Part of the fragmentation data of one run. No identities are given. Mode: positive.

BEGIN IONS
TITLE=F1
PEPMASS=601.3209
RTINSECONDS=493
177.032 3
179.071 12
197.082 1
215.049 1
259.038 13
260.041 2
315.102 35
316.105 4
365.143 2
371.131 1
427.190 1
443.187 4
471.183 9
472.188 2
499.252 9
500.255 2
501.266 5
527.245 14
528.250 4
545.257 15
546.260 4
601.320 100
END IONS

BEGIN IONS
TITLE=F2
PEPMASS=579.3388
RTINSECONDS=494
152.997 6
162.981 7
180.992 43
191.013 3
199.003 9
216.992 6
219.008 8
235.004 35
236.007 3
237.056 9
244.988 18
262.999 100
264.002 10
275.072 3
281.010 5
291.067 4
293.120 4
319.062 14
337.072 3
375.127 6
393.137 6
449.200 8
END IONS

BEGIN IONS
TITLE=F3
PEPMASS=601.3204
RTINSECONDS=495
177.031 3
179.070 14
197.082 2
241.027 2
259.038 17
260.042 2
315.101 39
316.104 6
371.127 2
427.194 2
443.186 4
445.203 2
471.182 11
472.185 3
499.250 12
500.255 3
501.265 5
527.246 17
528.250 4
545.257 17
546.262 5
601.321 100
END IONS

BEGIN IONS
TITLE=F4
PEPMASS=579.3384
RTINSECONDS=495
145.007 3
152.997 7
162.981 8
180.992 50
191.013 3
199.003 10
216.993 7
219.008 8
235.003 36
236.005 3
237.056 9
244.988 20
262.999 100
264.002 8
281.010 4
291.067 4
293.119 3
319.062 15
337.072 3
375.126 5
393.136 5
449.200 7
END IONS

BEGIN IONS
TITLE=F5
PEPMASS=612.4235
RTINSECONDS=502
117.095 1
133.087 1
175.133 2
177.113 1
180.993 2
233.178 1
259.039 2
269.142 3
283.265 3
315.100 2
337.109 2
389.263 2
543.237 1
561.243 1
608.884 4
609.341 8
609.380 6
609.866 1
609.914 1
610.349 3
610.421 2
612.422 100
END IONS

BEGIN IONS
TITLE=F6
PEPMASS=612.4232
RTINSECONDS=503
117.093 4
169.028 1
175.135 2
180.989 2
209.060 3
259.040 1
269.141 3
283.271 2
315.099 4
331.217 1
389.171 2
389.256 1
417.244 2
445.316 1
447.301 2
563.391 2
608.885 4
609.344 6
609.383 4
609.875 2
610.349 4
612.423 100
END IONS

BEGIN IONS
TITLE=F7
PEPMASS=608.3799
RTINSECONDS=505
89.067 4
117.091 7
169.026 5
323.096 5
331.216 5
337.106 5
367.117 5
401.298 5
411.143 12
411.366 4
445.321 10
447.299 4
489.347 12
533.376 8
551.312 4
563.380 4
577.397 5
605.340 4
605.459 12
606.418 4
606.464 4
608.380 100
END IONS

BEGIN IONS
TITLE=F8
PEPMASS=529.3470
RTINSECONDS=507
151.079 8
169.051 10
177.055 32
178.060 5
179.071 24
195.068 11
205.051 15
207.068 15
221.121 4
223.063 70
224.068 6
233.046 9
241.072 19
242.076 5
251.057 100
251.132 5
252.063 10
269.070 21
279.125 14
307.122 9
325.132 9
393.204 8
END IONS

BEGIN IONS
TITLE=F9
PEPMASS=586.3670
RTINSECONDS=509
85.104 6
95.089 5
125.002 5
337.107 4
367.119 11
401.288 5
411.145 9
427.310 6
445.321 9
471.335 9
489.347 14
515.362 4
533.368 6
543.227 5
558.024 7
559.392 6
577.398 10
578.396 6
583.403 27
583.906 6
584.390 10
586.368 100
END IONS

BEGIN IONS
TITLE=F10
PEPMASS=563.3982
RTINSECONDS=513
101.061 4
124.050 7
125.001 4
135.119 6
165.089 20
207.101 27
207.138 100
208.104 4
208.142 10
249.149 16
251.128 27
252.131 4
265.252 4
266.150 7
267.161 14
309.283 37
310.284 9
367.116 5
489.344 4
533.373 5
561.385 6
563.402 8
END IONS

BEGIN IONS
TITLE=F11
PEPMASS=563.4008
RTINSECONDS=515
124.052 4
165.090 17
207.102 25
207.138 100
208.140 15
249.147 11
251.131 35
252.131 7
266.152 4
267.160 15
309.282 29
310.285 6
379.285 3
383.276 8
411.142 6
445.321 6
455.177 5
471.334 4
499.202 6
533.371 6
561.380 16
561.894 8
END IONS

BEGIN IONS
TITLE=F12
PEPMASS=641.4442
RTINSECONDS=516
89.063 1
117.092 2
133.088 1
157.104 1
175.133 1
186.124 1
233.175 1
303.148 1
313.206 2
325.202 10
326.203 3
331.210 1
337.056 1
337.109 8
338.109 2
389.254 2
447.296 1
505.339 1
638.422 1
639.394 2
639.455 2
641.444 100
END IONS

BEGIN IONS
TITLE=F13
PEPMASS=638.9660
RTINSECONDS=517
115.077 11
117.092 24
175.136 31
255.167 10
297.286 12
303.146 20
313.199 11
325.203 100
326.209 25
331.210 12
337.110 75
338.116 12
389.256 14
447.302 13
505.340 20
563.386 11
564.390 11
621.434 14
622.427 15
635.438 19
636.436 14
637.403 21
END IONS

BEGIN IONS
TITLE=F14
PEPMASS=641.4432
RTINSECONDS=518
81.032 1
117.092 3
118.094 1
149.059 1
175.134 2
186.127 1
233.176 1
303.143 3
325.202 9
326.210 1
331.208 1
337.110 6
338.115 2
389.255 1
447.296 2
505.346 2
563.383 1
621.419 1
638.943 2
639.378 2
639.443 2
641.443 100
END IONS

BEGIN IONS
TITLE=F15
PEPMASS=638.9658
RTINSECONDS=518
81.031 8
117.094 26
133.086 9
157.105 18
157.124 11
175.136 24
186.127 15
233.174 17
303.145 20
325.203 100
326.206 18
337.107 75
338.120 12
389.256 21
447.296 17
505.334 17
506.341 9
563.394 15
564.386 11
635.438 23
636.438 10
637.402 53
END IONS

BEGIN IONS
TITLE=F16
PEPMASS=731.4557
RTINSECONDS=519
141.165 4
149.062 2
184.077 9
275.091 2
337.115 4
729.440 4
729.518 4
731.451 100
END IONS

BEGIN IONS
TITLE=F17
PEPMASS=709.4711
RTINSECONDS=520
279.068 2
295.224 2
323.086 6
337.103 3
357.262 8
365.140 100
366.145 18
367.146 4
401.291 6
402.296 2
437.237 2
651.345 3
706.397 6
707.421 11
707.501 7
709.473 72
END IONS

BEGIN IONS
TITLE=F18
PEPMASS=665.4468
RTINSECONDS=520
136.063 4
279.063 6
323.090 4
325.201 11
337.109 7
357.266 17
358.271 4
365.143 17
393.196 4
401.293 9
402.297 4
419.217 4
437.237 6
622.030 4
663.396 12
663.478 21
663.902 4
665.446 100
END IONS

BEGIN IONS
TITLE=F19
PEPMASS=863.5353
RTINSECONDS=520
133.088 4
141.165 2
337.113 3
549.385 2
551.325 45
552.325 13
553.337 3
860.535 2
861.576 4
863.531 100
END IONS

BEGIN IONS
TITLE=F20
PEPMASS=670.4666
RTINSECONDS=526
117.093 3
175.134 3
233.177 2
325.202 4
326.204 2
337.105 1
365.145 5
366.141 2
371.243 1
563.381 2
667.429 3
667.462 4
667.512 11
668.441 2
668.532 5
670.464 100
END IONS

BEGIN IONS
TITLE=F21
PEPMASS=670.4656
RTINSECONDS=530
99.083 1
117.092 2
175.133 1
186.127 1
215.144 1
233.179 1
278.995 1
325.201 1
331.213 1
365.142 2
366.140 1
389.253 2
407.209 2
447.298 2
505.338 1
563.368 1
617.321 1
621.426 1
667.452 1
667.517 1
668.528 1
670.465 100
END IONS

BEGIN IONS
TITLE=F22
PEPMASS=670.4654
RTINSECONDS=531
99.083 1
117.093 2
133.088 1
157.105 1
175.137 2
186.126 1
233.177 1
278.993 1
313.199 1
325.203 2
365.142 3
389.255 2
407.209 5
447.300 2
505.344 2
563.381 1
617.315 1
621.421 1
667.441 2
667.526 2
668.524 1
670.465 100
END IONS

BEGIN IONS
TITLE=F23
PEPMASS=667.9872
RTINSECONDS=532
99.082 9
117.092 34
175.135 20
186.126 9
233.174 8
255.159 10
278.998 11
313.201 9
313.240 10
325.201 14
357.265 9
365.141 25
389.257 21
407.212 8
447.299 19
505.340 20
563.377 10
621.426 14
664.484 10
665.444 100
665.496 19
666.447 48
END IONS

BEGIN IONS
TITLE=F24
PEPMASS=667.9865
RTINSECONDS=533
115.078 12
117.092 11
157.106 13
157.126 10
175.136 16
233.175 9
278.989 9
313.240 9
325.202 22
357.266 13
365.144 25
371.241 8
389.255 13
393.211 8
407.212 13
419.225 11
447.294 17
563.378 8
665.374 8
665.444 100
665.506 19
666.453 32
END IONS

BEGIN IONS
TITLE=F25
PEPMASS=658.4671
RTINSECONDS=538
97.067 8
115.077 37
117.092 13
173.121 8
175.135 9
185.117 7
277.076 6
305.160 8
311.184 9
312.190 8
323.075 6
329.196 7
337.109 8
387.243 16
389.254 7
445.274 6
447.290 8
561.364 8
655.443 100
655.946 68
656.440 44
656.948 17
END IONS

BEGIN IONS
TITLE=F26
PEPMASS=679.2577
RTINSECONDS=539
117.093 4
175.136 2
337.108 51
338.111 11
365.139 100
366.144 22
END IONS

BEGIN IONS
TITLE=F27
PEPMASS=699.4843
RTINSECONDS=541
115.076 1
117.093 3
157.124 1
175.134 3
184.075 11
186.126 2
215.148 1
233.179 1
311.296 1
313.202 1
331.212 1
371.242 1
389.255 3
390.261 1
447.299 3
505.338 2
506.340 1
563.380 2
621.422 2
679.467 2
697.471 1
699.486 100
END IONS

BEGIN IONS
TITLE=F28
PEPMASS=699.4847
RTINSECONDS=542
115.077 1
117.093 3
157.105 1
175.135 3
184.076 8
186.126 1
233.178 1
255.160 1
313.204 1
371.246 1
389.257 2
390.260 1
447.298 2
448.300 1
505.336 3
506.343 1
563.383 3
621.427 2
679.467 1
680.477 1
696.481 1
699.485 100
END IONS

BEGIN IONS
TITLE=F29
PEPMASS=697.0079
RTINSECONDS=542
115.078 23
117.092 100
157.105 54
157.124 27
175.133 64
186.126 50
233.176 25
291.218 18
313.202 26
331.211 38
371.243 20
389.255 78
447.300 74
448.303 21
505.342 61
563.383 52
564.386 20
621.432 58
679.466 59
693.459 37
694.459 18
695.473 36
END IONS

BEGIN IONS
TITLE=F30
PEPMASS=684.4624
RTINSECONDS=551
87.045 3
115.076 5
200.121 2
337.107 5
338.112 5
339.115 6
365.139 8
366.142 10
367.142 8
368.146 3
445.280 2
447.300 2
621.430 2
661.459 4
661.956 2
679.454 2
680.466 2
680.947 9
681.452 12
681.957 2
682.459 2
684.459 100
END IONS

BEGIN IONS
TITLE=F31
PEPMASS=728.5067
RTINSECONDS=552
99.080 1
117.093 3
157.103 1
175.134 3
186.126 2
233.179 1
331.215 1
389.252 2
447.298 4
505.340 2
561.367 1
563.376 1
621.422 2
679.464 2
680.469 1
724.973 5
725.498 7
725.840 4
725.987 2
726.177 5
726.509 2
728.506 100
END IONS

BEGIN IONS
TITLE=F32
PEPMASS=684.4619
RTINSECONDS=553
87.046 3
115.077 2
236.241 3
264.273 2
282.280 2
295.009 5
337.109 6
338.112 7
339.114 5
365.138 8
366.142 13
367.145 12
368.148 3
447.294 2
621.426 3
661.457 5
661.961 3
680.448 3
680.951 15
681.448 13
681.948 3
684.460 100
END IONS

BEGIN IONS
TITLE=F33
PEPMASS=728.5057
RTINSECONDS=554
81.034 1
117.092 3
157.105 2
175.135 2
186.125 1
233.175 1
313.203 1
331.211 1
389.254 2
447.295 3
505.338 2
506.340 1
563.382 2
621.423 3
679.467 1
680.477 1
724.974 2
725.499 4
725.838 4
726.170 3
726.506 2
728.507 100
END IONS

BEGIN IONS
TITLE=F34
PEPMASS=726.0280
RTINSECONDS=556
115.077 44
117.092 100
157.123 46
175.134 62
186.126 67
233.178 40
331.211 38
337.107 65
338.108 33
371.249 26
389.255 84
447.297 84
503.328 27
505.340 63
563.381 59
621.424 64
622.431 23
679.457 63
723.399 49
723.489 33
724.408 28
724.483 60
END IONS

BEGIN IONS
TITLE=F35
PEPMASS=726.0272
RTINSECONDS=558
115.076 52
117.093 100
157.103 45
157.122 32
175.133 54
186.127 35
215.147 25
233.177 58
313.206 26
331.212 35
337.111 67
387.237 27
389.254 79
390.253 26
447.296 57
505.340 74
563.377 50
621.426 54
679.467 54
723.402 28
723.480 36
724.475 44
END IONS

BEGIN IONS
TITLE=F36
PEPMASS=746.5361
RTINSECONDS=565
99.082 25
115.076 41
117.092 91
157.105 44
157.123 38
175.135 98
186.126 37
233.176 62
313.201 29
331.212 42
371.244 24
389.254 90
447.295 100
448.299 28
503.325 22
505.337 85
563.382 71
564.387 26
621.422 64
679.465 49
737.506 37
738.511 22
END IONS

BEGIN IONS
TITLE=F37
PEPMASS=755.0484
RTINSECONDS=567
81.033 20
115.077 32
117.092 100
157.105 37
157.123 27
175.134 83
186.125 70
233.177 45
331.211 25
371.245 23
389.255 75
390.259 19
447.294 78
448.298 31
503.322 21
505.339 81
563.381 86
564.382 27
621.426 55
622.432 26
679.464 48
737.507 51
END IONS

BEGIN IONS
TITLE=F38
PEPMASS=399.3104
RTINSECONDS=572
115.965 15
133.975 8
399.312 100
END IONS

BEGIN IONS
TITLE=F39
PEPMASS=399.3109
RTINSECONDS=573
105.035 4
115.965 11
116.974 7
117.963 7
397.296 4
399.311 100
END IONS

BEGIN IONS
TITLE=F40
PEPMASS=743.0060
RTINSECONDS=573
87.045 4
115.077 6
117.093 7
175.134 5
233.178 4
337.109 2
387.237 2
389.256 3
417.252 3
445.280 2
447.296 4
503.313 3
505.336 4
563.380 5
621.423 3
679.471 3
719.497 5
720.007 2
737.511 3
738.503 3
741.504 4
743.004 100
END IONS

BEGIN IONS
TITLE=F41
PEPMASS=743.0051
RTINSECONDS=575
87.047 5
115.076 6
117.092 3
157.124 2
175.133 2
184.073 3
260.237 2
337.108 5
389.253 2
417.254 2
447.291 3
448.292 2
475.285 2
563.377 2
664.044 2
679.473 3
719.505 4
720.001 5
720.517 2
740.564 5
741.500 12
743.003 100
END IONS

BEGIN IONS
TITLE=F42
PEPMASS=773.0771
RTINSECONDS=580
99.082 35
115.076 72
117.092 100
157.106 37
157.122 39
175.136 78
186.126 43
233.176 37
313.197 21
331.211 24
387.238 24
389.253 73
445.282 24
447.296 63
503.327 27
505.336 73
563.380 58
619.404 21
621.422 60
679.468 44
737.509 44
771.523 52
END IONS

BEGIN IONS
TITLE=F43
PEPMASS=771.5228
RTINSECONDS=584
87.046 6
99.081 4
115.076 7
117.091 7
175.133 3
233.175 3
313.200 3
387.241 2
389.255 7
417.247 3
447.300 6
475.288 2
503.319 2
505.341 7
506.344 2
561.361 3
563.379 6
621.421 3
622.427 2
679.465 4
737.501 4
771.524 100
END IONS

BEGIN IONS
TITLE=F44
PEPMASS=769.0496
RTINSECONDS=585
87.045 100
115.076 39
117.092 65
157.125 28
175.132 34
203.128 42
233.174 35
417.245 51
475.285 39
591.379 30
679.463 28
737.516 37
749.033 46
END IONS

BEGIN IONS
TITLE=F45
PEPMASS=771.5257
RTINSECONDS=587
87.043 4
99.081 6
115.077 5
117.093 6
175.133 5
186.125 4
233.172 3
389.249 2
445.268 3
505.338 2
533.341 3
563.385 3
621.431 6
679.469 2
737.509 3
748.519 2
771.523 100
END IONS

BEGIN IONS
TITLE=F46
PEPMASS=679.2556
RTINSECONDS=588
337.107 45
338.111 11
365.138 100
366.141 21
367.145 2
END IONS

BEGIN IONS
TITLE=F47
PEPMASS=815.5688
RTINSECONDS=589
117.091 4
157.106 2
157.121 1
175.132 2
186.126 3
215.148 2
233.178 2
313.196 1
389.256 4
447.292 5
448.298 1
505.337 4
506.344 1
563.380 4
564.384 1
621.421 4
679.470 3
680.467 1
737.507 3
738.502 1
795.547 2
815.568 100
END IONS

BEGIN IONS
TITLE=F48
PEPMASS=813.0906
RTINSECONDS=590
99.081 43
115.076 31
117.092 86
157.108 46
175.134 58
186.126 46
215.147 29
233.175 36
273.187 26
389.255 73
447.295 73
448.302 22
505.339 100
506.338 29
563.378 91
621.421 94
622.431 32
679.464 79
680.466 25
737.505 57
738.510 28
795.548 47
END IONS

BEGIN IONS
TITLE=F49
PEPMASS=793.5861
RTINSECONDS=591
87.046 31
99.082 27
101.099 9
108.087 58
115.076 47
116.080 6
117.092 100
137.108 20
157.124 37
159.138 5
166.129 14
173.119 13
175.134 59
176.140 9
195.149 6
233.176 45
234.179 5
291.221 15
292.223 8
309.232 7
367.272 14
425.318 10
END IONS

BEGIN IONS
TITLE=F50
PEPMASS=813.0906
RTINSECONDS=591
115.076 38
117.092 100
157.105 39
157.122 36
175.134 76
186.125 61
215.146 43
233.176 55
244.165 40
313.201 25
331.213 37
389.254 87
447.295 93
505.334 86
506.346 32
563.381 73
621.426 73
622.422 29
679.462 63
680.469 41
737.505 56
795.551 55
END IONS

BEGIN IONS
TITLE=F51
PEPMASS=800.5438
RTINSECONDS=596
87.045 5
99.082 6
115.076 6
117.093 15
157.123 6
175.134 9
186.127 4
233.173 7
313.198 4
389.254 8
447.295 8
505.334 9
506.353 4
563.381 8
619.408 4
621.428 8
679.469 5
737.507 5
738.498 4
745.188 5
795.543 5
800.543 100
END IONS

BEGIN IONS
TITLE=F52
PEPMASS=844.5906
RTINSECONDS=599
99.082 2
117.091 5
157.103 3
157.122 2
175.134 2
186.124 2
215.151 2
233.176 3
331.210 2
389.261 5
429.282 2
447.296 6
505.332 5
563.380 9
564.385 2
621.426 4
622.426 1
679.462 4
680.467 3
737.502 3
795.554 2
844.588 100
END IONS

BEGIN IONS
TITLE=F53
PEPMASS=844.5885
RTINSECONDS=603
99.082 2
115.076 2
117.092 4
157.104 3
175.134 3
186.125 3
215.147 2
233.176 3
244.168 2
389.253 6
447.295 5
448.303 2
505.338 5
506.339 3
563.382 5
621.422 4
622.427 2
679.467 4
680.471 2
737.500 3
795.550 3
844.588 100
END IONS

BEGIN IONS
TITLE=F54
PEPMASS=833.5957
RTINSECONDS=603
99.082 30
115.077 41
117.093 100
157.105 50
157.122 42
175.134 59
186.126 38
233.176 40
313.199 25
331.212 30
389.252 62
447.297 65
505.338 65
506.342 24
561.367 22
563.377 62
621.421 60
679.469 58
737.508 44
795.550 38
830.070 38
830.561 28
END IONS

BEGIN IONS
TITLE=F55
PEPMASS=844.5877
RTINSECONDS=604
99.081 2
115.076 2
117.092 4
157.105 4
157.121 3
175.135 3
186.127 3
215.145 2
233.177 2
389.253 3
447.295 6
448.299 1
505.335 5
563.380 5
564.385 2
621.425 3
622.424 1
679.471 4
737.504 3
738.507 2
795.547 2
844.589 100
END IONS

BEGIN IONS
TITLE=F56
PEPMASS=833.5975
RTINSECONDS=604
99.083 30
115.077 59
117.091 100
157.106 45
157.122 39
175.133 64
186.124 38
233.175 49
313.200 32
331.210 23
389.255 69
429.284 22
447.296 84
503.321 22
505.338 81
563.377 58
621.426 64
679.463 51
737.507 46
795.550 32
830.067 52
830.568 32
END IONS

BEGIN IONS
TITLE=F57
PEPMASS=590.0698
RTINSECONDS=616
99.081 3
115.077 3
117.091 7
155.080 3
157.121 2
174.073 6
203.093 5
209.033 4
232.116 6
249.066 3
261.134 3
264.269 4
307.104 3
331.211 2
365.151 3
380.247 3
389.253 5
447.293 7
481.239 2
505.337 3
563.374 3
590.070 100
END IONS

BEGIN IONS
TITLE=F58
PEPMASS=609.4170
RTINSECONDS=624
117.090 4
157.107 3
174.068 3
203.092 3
232.113 4
247.052 3
249.060 5
255.162 3
365.140 3
389.252 6
409.271 3
445.281 3
447.287 7
481.216 4
505.341 8
525.351 5
539.276 3
563.381 7
609.418 100
END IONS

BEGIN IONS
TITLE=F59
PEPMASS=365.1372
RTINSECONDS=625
243.100 11
365.136 100
END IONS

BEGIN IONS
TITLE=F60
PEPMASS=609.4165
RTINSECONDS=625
117.091 4
174.072 9
186.124 2
203.093 4
204.090 2
232.118 4
233.113 4
249.065 5
261.136 5
262.133 3
365.152 3
389.255 4
409.269 4
423.183 3
447.292 8
503.317 2
505.342 3
539.283 4
561.365 2
563.374 5
597.315 2
609.415 100
END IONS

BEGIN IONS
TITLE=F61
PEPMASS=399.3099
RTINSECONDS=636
115.965 14
117.960 4
149.990 3
163.076 6
397.291 4
399.309 100
END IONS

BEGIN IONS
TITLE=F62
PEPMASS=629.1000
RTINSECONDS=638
99.081 5
115.076 5
117.092 4
155.080 3
157.104 3
175.133 5
186.124 3
203.093 4
232.115 3
249.060 4
351.229 5
380.244 3
389.253 6
409.271 4
438.292 5
447.292 6
448.301 4
467.310 5
505.335 9
563.378 5
621.418 7
629.100 100
END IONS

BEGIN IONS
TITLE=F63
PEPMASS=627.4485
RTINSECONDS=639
117.091 9
174.073 6
203.093 7
232.114 7
233.177 5
249.064 4
261.135 5
389.256 9
409.265 8
438.286 7
447.290 8
467.313 6
477.997 5
480.000 5
496.840 4
505.342 6
542.017 10
563.372 5
621.423 5
623.033 7
624.036 100
625.038 15
END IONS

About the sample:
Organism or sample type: Homo sapiens
Acquired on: maXis
Preparation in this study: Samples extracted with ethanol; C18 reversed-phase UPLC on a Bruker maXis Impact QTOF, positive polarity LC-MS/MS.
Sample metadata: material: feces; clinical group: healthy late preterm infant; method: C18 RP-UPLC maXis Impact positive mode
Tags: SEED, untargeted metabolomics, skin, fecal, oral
